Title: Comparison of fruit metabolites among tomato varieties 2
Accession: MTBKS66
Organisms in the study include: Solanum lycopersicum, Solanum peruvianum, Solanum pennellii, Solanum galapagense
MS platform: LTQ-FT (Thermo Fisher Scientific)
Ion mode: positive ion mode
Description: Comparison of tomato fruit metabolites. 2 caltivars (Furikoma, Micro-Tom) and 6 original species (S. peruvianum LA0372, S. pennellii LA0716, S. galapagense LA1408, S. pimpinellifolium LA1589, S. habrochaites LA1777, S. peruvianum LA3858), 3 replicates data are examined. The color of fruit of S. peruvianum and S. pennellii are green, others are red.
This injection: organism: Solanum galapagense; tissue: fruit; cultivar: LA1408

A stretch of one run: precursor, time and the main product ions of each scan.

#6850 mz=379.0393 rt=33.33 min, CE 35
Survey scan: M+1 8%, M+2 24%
Product m/z,RA %
310.068,39
310.948,100

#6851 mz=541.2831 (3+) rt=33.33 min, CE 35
Product m/z,RA %
456.318,2
491.306,15
497.692,3
509.696,9
525.642,5
582.638,2
679.769,3
680.453,2
736.483,100
737.466,2

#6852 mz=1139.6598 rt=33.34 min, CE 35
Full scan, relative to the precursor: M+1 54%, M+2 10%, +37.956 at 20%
Product m/z,RA %
914.530,2
1010.457,4
1053.494,3
1081.514,100
1082.589,3
1111.637,3
1121.607,38
1122.457,1

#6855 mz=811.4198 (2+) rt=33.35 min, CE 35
Product m/z,RA %
666.353,10
680.268,33
680.951,11
722.896,12
736.889,100
788.542,19
793.679,7
1164.637,7
1165.538,16
1222.516,6

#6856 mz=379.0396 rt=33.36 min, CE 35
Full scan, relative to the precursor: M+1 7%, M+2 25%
Product m/z,RA %
309.990,32
310.970,100

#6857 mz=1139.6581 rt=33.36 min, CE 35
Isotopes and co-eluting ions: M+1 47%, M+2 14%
Product m/z,RA %
914.527,1
1010.515,4
1053.604,4
1081.566,100
1082.564,3
1111.641,2
1121.555,37
1122.571,1

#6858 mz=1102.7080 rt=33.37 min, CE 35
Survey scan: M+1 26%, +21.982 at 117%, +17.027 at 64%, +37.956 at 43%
Product m/z,RA %
485.239,10
486.240,27
608.386,11
647.478,21
648.373,19
665.197,74
666.284,100
892.409,12
1044.322,25
1084.656,39

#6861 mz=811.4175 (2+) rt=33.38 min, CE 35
Product m/z,RA %
666.412,11
680.406,51
723.057,9
736.956,100
788.584,13
793.628,8
802.088,7
1066.448,7
1165.473,15
1222.515,7

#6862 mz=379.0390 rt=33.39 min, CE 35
Product m/z,RA %
309.912,29
310.939,100

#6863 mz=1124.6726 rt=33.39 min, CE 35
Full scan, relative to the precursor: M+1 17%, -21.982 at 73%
Product m/z,RA %
864.545,2
994.604,4
995.569,8
1038.634,3
1065.549,37
1066.567,100
1067.607,3
1096.706,4
1105.762,11
1106.639,22

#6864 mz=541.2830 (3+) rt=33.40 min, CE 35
Product m/z,RA %
482.098,2
491.333,12
497.879,4
509.741,8
525.730,7
582.808,1
626.299,2
680.041,5
736.523,100
737.451,2

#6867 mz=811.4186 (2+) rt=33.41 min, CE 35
Product m/z,RA %
680.459,50
722.786,11
723.545,9
736.785,100
737.470,33
788.526,23
793.745,14
1164.452,14
1165.519,19
1222.519,9

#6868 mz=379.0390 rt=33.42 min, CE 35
Product m/z,RA %
310.040,37
310.959,100

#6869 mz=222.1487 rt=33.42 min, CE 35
Product m/z,RA %
137.078,3
152.144,100
159.052,1
176.146,4
180.842,6
187.127,3
194.121,3
195.055,1
204.206,10
213.164,3

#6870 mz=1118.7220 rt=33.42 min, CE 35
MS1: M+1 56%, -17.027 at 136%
Product m/z,RA %
717.608,52
719.623,13
774.361,28
829.175,89
835.538,22
875.314,100
920.360,11
1082.279,11
1100.376,77
1101.348,43

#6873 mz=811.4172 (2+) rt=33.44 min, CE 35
Product m/z,RA %
666.197,13
680.026,22
680.630,43
723.035,17
736.447,24
737.050,100
788.522,22
793.641,14
1165.528,16
1222.585,8

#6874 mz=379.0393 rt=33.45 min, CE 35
Product m/z,RA %
309.968,29
310.955,100

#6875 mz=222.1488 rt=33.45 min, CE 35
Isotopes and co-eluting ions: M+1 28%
Product m/z,RA %
137.112,4
152.108,100
158.991,2
164.832,2
176.007,3
180.986,3
193.071,2
197.253,2
204.250,10
205.063,2

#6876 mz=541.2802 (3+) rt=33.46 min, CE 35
Product m/z,RA %
482.112,1
491.342,14
497.878,4
509.663,11
525.762,5
582.817,3
626.287,2
680.119,5
736.505,100
737.385,3

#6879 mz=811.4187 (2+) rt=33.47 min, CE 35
Product m/z,RA %
666.288,13
680.195,52
681.012,14
722.750,15
736.732,100
737.351,35
788.494,16
793.667,11
1165.559,18
1222.455,10

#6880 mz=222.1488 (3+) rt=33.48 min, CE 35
Product m/z,RA %
137.202,4
152.139,100
180.037,2
180.975,3
192.941,2
195.050,4
204.191,4
205.108,2
207.253,2
213.277,2

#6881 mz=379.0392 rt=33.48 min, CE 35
Product m/z,RA %
309.996,32
310.979,100

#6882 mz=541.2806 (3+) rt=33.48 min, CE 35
Product m/z,RA %
491.322,14
497.710,3
509.699,13
525.749,5
582.896,3
626.268,2
679.793,3
680.468,2
736.528,100
737.363,4

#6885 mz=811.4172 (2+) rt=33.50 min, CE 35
Product m/z,RA %
666.298,14
680.215,47
681.010,15
722.777,13
736.768,100
737.487,37
788.552,21
793.724,9
1066.582,8
1165.503,22

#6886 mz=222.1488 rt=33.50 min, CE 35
Product m/z,RA %
137.172,5
152.140,100
159.113,3
176.200,2
181.012,9
195.168,6
198.847,1
204.042,6
205.094,4
207.014,1

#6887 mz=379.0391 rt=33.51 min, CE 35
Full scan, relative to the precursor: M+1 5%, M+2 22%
Product m/z,RA %
309.982,32
310.973,100

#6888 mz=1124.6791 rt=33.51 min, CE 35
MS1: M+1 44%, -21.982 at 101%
Product m/z,RA %
864.486,2
994.493,3
995.630,7
1038.650,4
1065.589,33
1066.545,100
1067.581,2
1096.629,3
1105.751,10
1106.623,23

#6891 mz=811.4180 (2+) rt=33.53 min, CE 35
Product m/z,RA %
666.223,8
680.493,36
722.913,14
736.938,100
788.466,18
793.636,8
1066.450,7
1164.571,8
1165.489,15
1222.585,7

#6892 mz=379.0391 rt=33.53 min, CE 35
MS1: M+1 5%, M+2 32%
Product m/z,RA %
309.991,31
310.984,100

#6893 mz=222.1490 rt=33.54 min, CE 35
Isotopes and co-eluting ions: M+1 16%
Product m/z,RA %
137.179,2
152.066,100
158.990,6
176.172,2
181.174,2
194.090,3
194.902,4
196.994,4
204.114,6
205.134,2

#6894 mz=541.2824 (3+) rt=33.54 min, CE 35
Product m/z,RA %
482.114,1
491.386,13
497.854,4
509.738,10
525.571,7
582.986,2
626.312,2
680.032,5
736.535,100
737.384,3

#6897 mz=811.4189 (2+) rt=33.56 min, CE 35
Product m/z,RA %
666.499,14
680.236,52
681.015,15
722.970,19
736.750,100
737.568,28
788.442,22
793.722,11
1165.510,19
1222.591,8

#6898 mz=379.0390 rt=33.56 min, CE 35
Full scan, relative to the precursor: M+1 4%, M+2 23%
Product m/z,RA %
309.977,30
310.966,100

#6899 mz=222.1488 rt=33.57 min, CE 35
Product m/z,RA %
137.183,8
152.081,100
158.971,3
165.835,4
177.123,2
181.055,3
195.047,4
196.938,2
204.089,5
205.015,5

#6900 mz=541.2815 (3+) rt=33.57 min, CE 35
Product m/z,RA %
482.130,2
491.408,15
497.783,3
509.654,9
525.588,6
582.622,2
626.277,2
680.011,5
736.490,100
737.409,2

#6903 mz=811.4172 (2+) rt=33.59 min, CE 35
Product m/z,RA %
666.502,16
680.216,43
680.898,18
722.788,13
736.777,100
737.481,32
788.380,16
789.157,7
1164.569,9
1165.508,16

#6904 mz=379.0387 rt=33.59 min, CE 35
Product m/z,RA %
310.035,34
310.979,100

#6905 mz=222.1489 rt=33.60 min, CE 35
Product m/z,RA %
137.041,8
152.053,100
159.130,2
159.896,1
180.057,2
181.118,2
187.078,3
194.017,2
194.867,7
205.140,2

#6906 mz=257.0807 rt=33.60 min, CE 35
Product m/z,RA %
103.101,5
131.079,79
147.075,4
151.116,4
153.044,100
173.028,24
179.148,8
215.069,23
229.124,2
239.155,4

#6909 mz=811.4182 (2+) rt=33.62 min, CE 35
Product m/z,RA %
666.234,16
680.230,50
681.196,13
722.785,14
736.752,100
737.498,38
788.492,25
793.692,9
1165.516,20
1222.510,9

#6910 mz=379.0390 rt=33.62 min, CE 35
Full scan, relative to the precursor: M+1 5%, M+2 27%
Product m/z,RA %
310.049,40
310.951,100

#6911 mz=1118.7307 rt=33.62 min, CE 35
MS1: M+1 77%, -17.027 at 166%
Product m/z,RA %
991.764,58
1041.947,84
1064.068,100
1066.149,35
1100.692,60

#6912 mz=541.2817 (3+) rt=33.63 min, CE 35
Product m/z,RA %
482.045,2
491.382,14
497.862,4
509.715,8
525.586,7
582.897,2
626.326,2
679.989,5
736.522,100
737.362,2

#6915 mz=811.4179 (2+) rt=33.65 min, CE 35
Product m/z,RA %
666.163,12
680.203,54
680.972,14
722.768,14
736.787,100
737.463,35
788.334,19
793.865,10
1165.529,18
1222.518,11

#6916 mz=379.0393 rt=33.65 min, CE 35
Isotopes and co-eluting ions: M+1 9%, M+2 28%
Product m/z,RA %
310.007,32
310.984,100

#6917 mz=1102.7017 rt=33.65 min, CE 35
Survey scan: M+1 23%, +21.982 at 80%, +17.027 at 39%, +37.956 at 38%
Product m/z,RA %
485.312,11
486.277,16
607.332,12
647.377,19
648.264,26
665.297,74
666.241,100
892.225,12
1044.400,30
1084.640,40

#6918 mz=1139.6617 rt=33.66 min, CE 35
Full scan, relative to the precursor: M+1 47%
Product m/z,RA %
914.465,2
1010.437,4
1053.508,3
1081.526,100
1082.599,3
1111.483,2
1121.568,38
1122.607,1

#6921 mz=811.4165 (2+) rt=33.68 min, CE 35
Product m/z,RA %
666.584,16
680.361,64
723.104,14
736.420,21
737.050,100
788.313,17
789.026,9
793.754,11
1164.664,9
1165.513,16

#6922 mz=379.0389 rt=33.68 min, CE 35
Product m/z,RA %
309.974,31
310.926,100

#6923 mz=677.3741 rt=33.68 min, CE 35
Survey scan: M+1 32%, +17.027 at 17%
Product m/z,RA %
370.796,73
429.772,100
453.475,32
461.230,95
477.408,64
506.177,46
534.121,89
573.038,31
650.029,37
659.376,70

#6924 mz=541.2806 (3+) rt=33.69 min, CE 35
Product m/z,RA %
482.170,2
491.340,10
497.900,5
509.745,9
525.666,6
582.652,1
626.304,2
680.046,4
736.538,100
737.399,2

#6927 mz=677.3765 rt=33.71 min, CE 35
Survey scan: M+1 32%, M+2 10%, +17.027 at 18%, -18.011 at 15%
Product m/z,RA %
312.712,15
339.403,17
363.086,41
391.328,16
461.853,40
483.797,29
531.938,29
649.455,29
659.113,100
660.269,18

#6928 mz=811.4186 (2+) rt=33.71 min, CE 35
Product m/z,RA %
666.241,11
680.240,43
680.983,11
722.975,13
736.910,100
788.274,15
793.674,9
1164.440,6
1165.479,12
1222.407,7

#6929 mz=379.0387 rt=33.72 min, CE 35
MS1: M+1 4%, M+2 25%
Product m/z,RA %
309.987,28
310.986,100

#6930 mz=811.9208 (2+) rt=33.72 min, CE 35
Product m/z,RA %
666.709,16
680.129,24
680.947,41
723.505,13
736.645,34
737.496,100
788.983,26
794.532,8
1165.563,12
1166.515,13

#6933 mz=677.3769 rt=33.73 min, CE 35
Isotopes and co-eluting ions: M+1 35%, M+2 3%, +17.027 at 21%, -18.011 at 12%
Product m/z,RA %
437.310,23
443.142,43
515.132,26
533.417,56
566.408,26
596.162,73
647.467,58
650.288,37
658.381,35
659.179,100

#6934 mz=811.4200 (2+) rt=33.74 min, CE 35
Product m/z,RA %
666.181,8
680.256,42
680.963,15
723.057,13
736.976,100
788.353,15
793.671,6
1164.569,6
1165.519,12
1222.608,6

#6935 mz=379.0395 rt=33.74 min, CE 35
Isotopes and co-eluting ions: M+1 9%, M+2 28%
Product m/z,RA %
309.949,31
310.973,100

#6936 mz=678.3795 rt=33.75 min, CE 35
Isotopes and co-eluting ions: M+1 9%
Product m/z,RA %
424.059,21
466.361,39
553.767,50
569.677,69
596.396,40
597.877,20
607.453,31
646.588,32
660.370,100
661.075,41

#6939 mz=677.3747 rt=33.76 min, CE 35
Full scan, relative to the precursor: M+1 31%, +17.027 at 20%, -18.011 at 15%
Product m/z,RA %
427.484,40
524.144,37
536.503,39
549.508,45
561.206,47
628.120,100
640.312,68
641.226,87
659.967,31
663.127,42

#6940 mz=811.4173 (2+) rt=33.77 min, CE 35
Product m/z,RA %
666.251,11
680.244,46
680.964,17
722.994,14
736.788,100
737.542,23
788.269,16
793.985,10
1164.511,8
1165.550,17

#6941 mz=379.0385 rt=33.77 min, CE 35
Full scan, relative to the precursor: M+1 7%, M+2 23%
Product m/z,RA %
310.014,31
310.982,100

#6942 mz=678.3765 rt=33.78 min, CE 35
Product m/z,RA %
351.435,62
538.829,39
560.219,52
587.955,40
622.212,45
634.497,62
647.482,38
650.984,34
655.321,96
660.452,100

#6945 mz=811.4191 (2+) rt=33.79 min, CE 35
Product m/z,RA %
666.244,13
680.243,50
681.089,14
722.682,13
736.796,100
737.454,33
788.503,17
1164.572,9
1165.528,19
1222.436,10

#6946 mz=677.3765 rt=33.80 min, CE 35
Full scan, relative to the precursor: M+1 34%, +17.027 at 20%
Product m/z,RA %
333.230,88
433.301,47
451.283,35
505.928,31
516.961,58
552.192,87
553.195,100
588.274,60
606.397,86
633.573,78

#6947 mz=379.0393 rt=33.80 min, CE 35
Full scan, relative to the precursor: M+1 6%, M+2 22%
Product m/z,RA %
310.007,32
310.975,100

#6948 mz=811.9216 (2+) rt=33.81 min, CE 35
Product m/z,RA %
666.913,11
680.152,24
680.818,32
723.514,13
736.653,35
737.437,100
788.829,18
794.068,14
1165.522,10
1166.501,14

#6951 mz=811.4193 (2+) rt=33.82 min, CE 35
Product m/z,RA %
666.392,18
680.296,56
681.066,12
722.834,13
736.792,100
737.483,33
788.381,19
794.033,9
1164.518,9
1165.534,18

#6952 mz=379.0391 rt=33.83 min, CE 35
Product m/z,RA %
310.028,37
310.967,100

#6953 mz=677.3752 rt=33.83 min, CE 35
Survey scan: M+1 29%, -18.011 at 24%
Product m/z,RA %
231.011,93
257.267,33
313.380,68
335.665,70
378.120,51
466.572,26
511.662,100
645.841,34
647.504,73
654.753,54

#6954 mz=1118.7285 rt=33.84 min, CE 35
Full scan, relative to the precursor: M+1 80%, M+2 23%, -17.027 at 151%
Product m/z,RA %
458.249,37
502.156,42
862.069,23
868.727,68
956.180,30
958.327,100

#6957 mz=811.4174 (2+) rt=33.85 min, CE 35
Product m/z,RA %
666.176,13
680.235,58
680.984,18
722.816,11
736.776,100
737.478,32
788.530,23
793.599,9
1164.654,11
1165.581,19

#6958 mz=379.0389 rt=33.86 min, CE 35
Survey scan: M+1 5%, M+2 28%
Product m/z,RA %
310.052,37
310.963,100

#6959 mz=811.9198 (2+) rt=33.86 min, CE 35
Product m/z,RA %
666.740,17
680.147,30
680.932,50
723.505,17
728.552,11
736.801,58
737.499,100
789.036,30
1165.527,12
1166.536,20

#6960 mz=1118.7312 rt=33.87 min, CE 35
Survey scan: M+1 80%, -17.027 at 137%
Product m/z,RA %
653.369,100
682.373,41
1060.963,81
1090.644,15
1091.368,29
1100.237,40

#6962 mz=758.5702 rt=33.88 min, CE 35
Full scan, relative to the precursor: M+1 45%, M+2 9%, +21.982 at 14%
Product m/z,RA %
421.511,15
471.821,14
478.337,21
496.209,100
502.370,97
573.857,21
608.912,22
678.227,22
735.762,16
742.676,17

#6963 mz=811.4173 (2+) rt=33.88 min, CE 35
Product m/z,RA %
666.238,9
680.408,55
722.747,8
736.961,100
788.313,15
793.486,8
1066.530,7
1164.470,6
1165.470,15
1222.511,7

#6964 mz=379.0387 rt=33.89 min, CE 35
Product m/z,RA %
310.014,35
310.974,100

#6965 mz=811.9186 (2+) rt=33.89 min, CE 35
Product m/z,RA %
666.824,10
680.168,25
680.950,50
723.578,17
736.799,56
737.504,100
788.786,21
794.087,14
1165.525,14
1166.507,17

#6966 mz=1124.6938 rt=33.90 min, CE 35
Product m/z,RA %
864.587,2
899.646,2
994.714,2
995.611,7
1038.621,4
1065.724,24
1066.594,100
1067.608,4
1096.694,4
1106.502,30

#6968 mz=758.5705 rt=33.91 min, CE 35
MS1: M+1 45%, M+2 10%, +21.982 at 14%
Product m/z,RA %
478.209,15
496.438,74
499.392,22
502.385,100
573.738,13
575.807,13
578.469,29
617.862,13
658.482,11
700.760,45

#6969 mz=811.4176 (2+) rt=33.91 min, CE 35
Product m/z,RA %
666.409,18
680.210,48
680.971,21
722.732,11
736.734,100
737.492,34
788.454,26
793.954,8
1066.566,8
1165.564,18

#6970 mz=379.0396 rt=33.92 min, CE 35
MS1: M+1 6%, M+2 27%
Product m/z,RA %
310.004,29
310.991,100

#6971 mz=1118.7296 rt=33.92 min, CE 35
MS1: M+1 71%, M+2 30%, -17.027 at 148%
Product m/z,RA %
359.390,18
407.385,17
586.435,34
682.424,100
830.411,34
929.538,42
956.307,37
988.103,35
1002.428,20
1091.463,14

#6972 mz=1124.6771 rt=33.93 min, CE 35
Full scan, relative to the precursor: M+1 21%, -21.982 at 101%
Product m/z,RA %
994.497,2
995.688,7
1038.592,4
1062.663,2
1065.865,19
1066.653,100
1067.519,4
1096.622,4
1105.982,4
1106.636,26

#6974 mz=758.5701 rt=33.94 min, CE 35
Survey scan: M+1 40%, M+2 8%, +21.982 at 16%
Product m/z,RA %
379.153,14
449.050,13
478.668,27
496.450,87
502.421,100
520.362,17
566.178,30
573.628,29
575.580,12
713.464,10

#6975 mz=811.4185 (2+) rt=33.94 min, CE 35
Product m/z,RA %
666.457,13
680.280,41
681.011,7
723.119,12
736.936,100
788.565,21
793.766,7
1066.505,7
1164.544,5
1165.521,13

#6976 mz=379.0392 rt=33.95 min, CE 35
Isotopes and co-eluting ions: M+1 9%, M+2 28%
Product m/z,RA %
310.046,37
311.040,100

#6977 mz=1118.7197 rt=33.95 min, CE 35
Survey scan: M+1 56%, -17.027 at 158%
Product m/z,RA %
649.425,9
830.393,100
831.304,13
863.423,12
1028.232,24
1100.525,80

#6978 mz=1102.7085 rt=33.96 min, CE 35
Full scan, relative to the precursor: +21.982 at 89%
Product m/z,RA %
485.277,15
486.233,16
647.294,22
648.283,15
665.241,61
666.244,100
971.391,10
989.538,9
1044.432,29
1084.590,40

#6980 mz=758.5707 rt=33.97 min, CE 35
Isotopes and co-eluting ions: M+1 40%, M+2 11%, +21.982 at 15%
Product m/z,RA %
478.458,62
496.348,58
502.412,100
520.224,15
573.250,16
575.263,18
616.512,23
617.353,11
634.874,9
656.120,11

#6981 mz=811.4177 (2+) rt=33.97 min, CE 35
Product m/z,RA %
666.232,16
680.213,54
681.033,16
722.719,12
736.759,100
737.467,28
788.558,22
1066.490,9
1164.718,13
1165.589,15

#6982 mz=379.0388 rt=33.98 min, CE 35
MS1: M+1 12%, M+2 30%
Product m/z,RA %
309.963,32
310.973,100

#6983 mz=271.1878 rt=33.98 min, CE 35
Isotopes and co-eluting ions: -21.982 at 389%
Product m/z,RA %
129.131,10
147.010,18
153.188,8
155.141,18
168.164,8
213.003,8
230.236,11
253.093,100
254.172,14
262.315,8

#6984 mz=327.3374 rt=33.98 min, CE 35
Product m/z,RA %
310.326,100

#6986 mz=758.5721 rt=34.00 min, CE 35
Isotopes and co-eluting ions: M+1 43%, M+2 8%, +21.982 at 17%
Product m/z,RA %
419.152,29
478.057,34
478.660,55
496.190,100
502.056,41
502.729,45
520.115,35
575.225,22
617.741,25
628.450,64

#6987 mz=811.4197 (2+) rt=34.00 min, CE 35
Product m/z,RA %
666.183,15
680.234,50
681.001,15
722.774,12
736.730,100
737.454,34
788.351,14
789.004,9
1066.529,8
1165.527,14

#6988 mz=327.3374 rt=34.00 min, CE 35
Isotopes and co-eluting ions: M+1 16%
Product m/z,RA %
310.303,100

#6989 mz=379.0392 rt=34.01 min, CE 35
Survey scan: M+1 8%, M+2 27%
Product m/z,RA %
310.161,45
311.009,100

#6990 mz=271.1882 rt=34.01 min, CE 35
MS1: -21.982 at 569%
Product m/z,RA %
77.041,4
141.112,3
146.967,7
177.182,4
211.167,4
212.982,6
225.190,3
243.051,10
252.148,11
253.169,100
